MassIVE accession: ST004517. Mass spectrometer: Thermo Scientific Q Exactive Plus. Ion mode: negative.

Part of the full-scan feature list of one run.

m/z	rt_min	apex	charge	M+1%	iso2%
535.340	9.23	1.6e5	1	28	9
531.209	9.24	1.4e5	1	26	-
238.109	9.24	1.4e5	1	13	-
607.261	9.24	8.7e5	1	30	8
350.013	9.24	1.6e5	1	14	-
624.251	9.24	1.1e5	1	30	-
464.100	9.25	1.7e5	1	27	-
445.191	9.26	2.3e5	1	23	-
427.180	9.26	1.9e5	1	25	-
189.858	9.26	1.6e5	-	-	-
160.842	9.27	9.5e4	-	-	-
896.554	9.28	3.4e5	1	51	16
393.196	9.28	9.1e4	1	25	-
431.211	9.28	8.1e4	-	-	-
364.141	9.29	2.5e5	1	20	-
347.151	9.30	1.8e5	1	21	-
386.161	9.30	8.5e4	1	23	-
500.269	9.31	3.8e5	1	28	-
129.976	9.32	9.3e4	-	-	-
269.140	9.34	1.2e5	1	13	-
101.981	9.35	1.1e5	-	-	-
529.339	9.35	8.2e4	-	-	-
605.282	9.36	2.5e5	1	27	8
355.177	9.36	8.6e4	1	22	-
514.285	9.38	5.9e5	1	30	3
257.083	9.38	1.7e5	1	17	-
231.161	9.39	1.2e5	1	12	-
510.145	9.39	7.6e4	1	24	-
651.288	9.40	9.4e5	-	-	-
575.235	9.40	1.3e5	1	28	-
668.278	9.40	1.0e5	1	34	-
275.093	9.41	2.0e5	1	13	-
229.087	9.41	1.5e5	1	14	-
619.314	9.41	1.1e5	1	34	-
587.289	9.41	8.1e4	1	39	-
750.466	9.41	7.8e4	1	44	-
583.295	9.41	8.6e4	1	34	-
445.190	9.45	2.1e5	1	25	-
531.300	9.45	9.9e4	1	27	-
234.114	9.45	2.2e5	1	15	-
393.196	9.45	1.4e5	1	19	-
665.267	9.46	8.0e4	1	31	-
273.125	9.47	1.5e5	1	15	-
241.108	9.48	2.2e5	1	15	-
625.280	9.48	1.5e5	1	45	41
259.581	9.48	7.8e4	2	31	-
97.440	9.48	7.6e4	-	-	-
652.299	9.50	9.5e5	1	40	10
1179.637	9.50	6.6e5	1	73	32
293.049	9.50	5.3e5	1	13	5
611.285	9.50	4.2e5	1	41	9
689.228	9.50	1.5e5	1	42	30
359.208	9.50	1.4e5	1	22	-
315.128	9.50	9.5e4	2	34	-
356.118	9.50	6.2e5	1	16	5
674.319	9.50	1.9e5	1	43	-
657.290	9.50	1.9e5	1	40	8
467.265	9.50	1.5e5	1	38	-
764.374	9.50	1.4e5	1	44	13
421.260	9.50	1.2e5	1	22	-
427.179	9.50	8.2e4	1	27	-
649.308	9.51	2.4e5	1	36	8
674.281	9.51	1.6e5	-	-	-
527.323	9.51	9.6e4	1	33	-
512.269	9.52	3.3e5	1	27	-
750.465	9.52	7.5e4	1	45	-
352.086	9.54	8.1e5	1	17	5
272.093	9.54	1.9e5	1	16	-
496.274	9.54	1.3e5	1	39	-
522.308	9.54	1.3e5	1	31	-
695.314	9.55	8.6e5	1	34	10
712.304	9.55	8.5e4	1	40	-
676.338	9.56	5.9e5	1	36	9
619.261	9.56	1.2e5	1	28	-
316.135	9.57	8.1e4	-	-	-
443.659	9.58	1.2e5	2	47	-
475.268	9.59	1.8e5	1	29	-
470.276	9.59	8.5e4	1	25	-
565.323	9.59	8.2e4	1	30	-
530.280	9.60	1.7e5	1	28	-
498.290	9.63	2.1e5	1	31	-
301.036	9.63	8.8e4	-	-	-
529.339	9.63	1.8e5	1	30	-
429.196	9.65	5.9e5	1	24	3
499.328	9.65	3.1e5	1	28	4
693.335	9.65	1.9e5	1	38	9
413.255	9.65	1.8e5	1	25	-
487.238	9.65	9.8e4	1	25	-
511.328	9.65	8.9e4	1	33	-
436.238	9.65	8.3e4	1	22	-
413.201	9.67	8.9e4	1	24	-
739.340	9.68	7.8e5	1	39	10
359.208	9.68	1.1e5	1	23	-
536.324	9.69	2.9e5	1	30	7
515.269	9.69	2.2e5	1	28	-
229.145	9.69	1.2e5	1	13	-
321.135	9.69	1.1e5	1	19	-
756.352	9.69	7.4e4	1	43	-
288.620	9.70	5.6e5	2	31	-
469.281	9.70	1.2e5	1	27	-
663.288	9.70	1.1e5	1	30	-
569.334	9.72	1.8e5	1	28	-
508.329	9.73	1.1e5	1	33	-
570.279	9.73	1.1e5	2	63	-
359.114	9.74	2.1e5	1	21	-
418.282	9.74	1.0e5	1	23	-
527.323	9.75	1.4e5	1	29	-
266.589	9.75	8.1e4	-	-	-
350.165	9.75	7.9e4	1	18	-
653.339	9.77	8.0e4	-	-	-
146.966	9.77	5.5e5	-	-	-
737.361	9.77	1.6e5	1	37	8
273.171	9.77	1.2e5	1	14	-
289.156	9.77	7.5e4	-	-	-
213.114	9.78	1.5e5	1	14	-
453.286	9.80	4.3e5	1	29	5
513.344	9.80	1.9e5	1	30	-
783.389	9.81	7.8e5	1	38	11
146.966	9.82	5.3e5	-	-	-
362.165	9.82	1.3e5	1	18	-
514.285	9.82	2.9e5	1	27	-
269.140	9.82	2.5e5	1	14	-
499.328	9.82	2.0e5	1	31	5
464.302	9.82	1.4e5	1	40	10
707.314	9.83	9.3e4	1	42	-
327.218	9.83	8.8e4	1	20	-
503.338	9.85	9.0e4	1	31	-
549.344	9.85	7.6e4	1	38	-
407.281	9.85	2.0e5	1	26	-
405.265	9.86	3.8e5	1	27	-
451.270	9.86	2.2e5	1	29	-
529.339	9.86	8.2e4	1	26	-
781.410	9.89	1.2e5	1	38	-
442.191	9.90	5.9e5	1	23	-
190.929	9.90	4.3e5	1	3	-
146.939	9.90	2.5e5	-	-	-
283.119	9.90	1.3e5	1	17	-
470.260	9.90	9.8e4	1	33	-
207.919	9.90	8.2e4	-	-	-
146.966	9.90	5.4e5	-	-	-
491.263	9.90	1.4e5	1	25	-
486.271	9.90	1.2e5	1	27	14
432.243	9.90	8.2e4	1	27	-
508.292	9.90	7.8e4	1	32	-
413.164	9.91	1.2e5	1	22	-
764.374	9.91	7.5e4	1	42	13
827.416	9.92	6.1e5	1	44	13
445.190	9.92	2.9e5	1	22	-
468.214	9.92	1.5e5	1	27	6
359.172	9.92	1.4e5	1	19	12
343.260	9.92	1.2e5	1	21	-
569.333	9.93	5.8e5	1	33	7
519.308	9.93	8.4e4	1	27	-
373.097	9.94	1.7e5	1	18	-
623.380	9.94	1.6e5	1	35	-
392.212	9.94	1.1e5	1	20	-
401.230	9.95	1.5e5	1	24	-
751.362	9.95	7.9e4	1	35	-
544.340	9.97	1.7e5	1	29	-
458.276	9.98	7.5e4	1	24	-
267.124	9.99	3.0e5	1	15	-
412.180	9.99	1.8e5	1	23	-
825.437	9.99	1.3e5	1	41	-
451.271	10.00	1.8e5	1	27	-
565.323	10.00	1.4e5	1	32	-
443.175	10.01	2.8e5	1	27	-
533.324	10.01	1.6e5	1	34	9
524.269	10.01	1.5e5	1	26	-
723.337	10.02	2.8e5	1	36	10
457.227	10.02	8.4e4	1	22	-
411.239	10.02	2.2e5	1	24	-
223.098	10.02	9.7e4	1	12	-
585.329	10.02	8.8e4	1	27	-
871.469	10.04	5.8e5	1	43	13
513.344	10.04	4.3e5	1	30	5
273.171	10.04	8.2e4	-	-	-
407.165	10.05	9.0e4	1	22	-
535.376	10.06	2.8e5	1	32	7
468.214	10.07	1.5e5	1	28	7
487.238	10.08	9.8e5	1	28	3
423.275	10.08	6.1e5	1	25	4
486.271	10.08	7.4e4	1	34	-
557.290	10.10	6.0e5	1	28	5
869.489	10.10	1.3e5	1	33	-
225.113	10.11	1.1e5	-	-	-
572.326	10.11	9.4e4	1	36	-
429.195	10.11	8.9e4	-	-	-
391.249	10.11	8.2e4	-	-	-
285.171	10.13	2.1e5	1	16	-
512.269	10.13	8.7e4	-	-	-
443.257	10.14	7.4e5	1	25	28
837.598	10.14	6.8e5	1	57	16
492.258	10.14	5.4e5	1	30	5
915.498	10.14	5.1e5	1	52	14
90.621	10.14	2.3e5	-	-	-
514.279	10.14	1.9e5	1	27	10
552.203	10.14	1.8e5	-	-	-
553.210	10.14	1.7e5	1	28	26
84.009	10.14	1.4e5	-	-	-
507.205	10.14	1.3e5	1	39	-
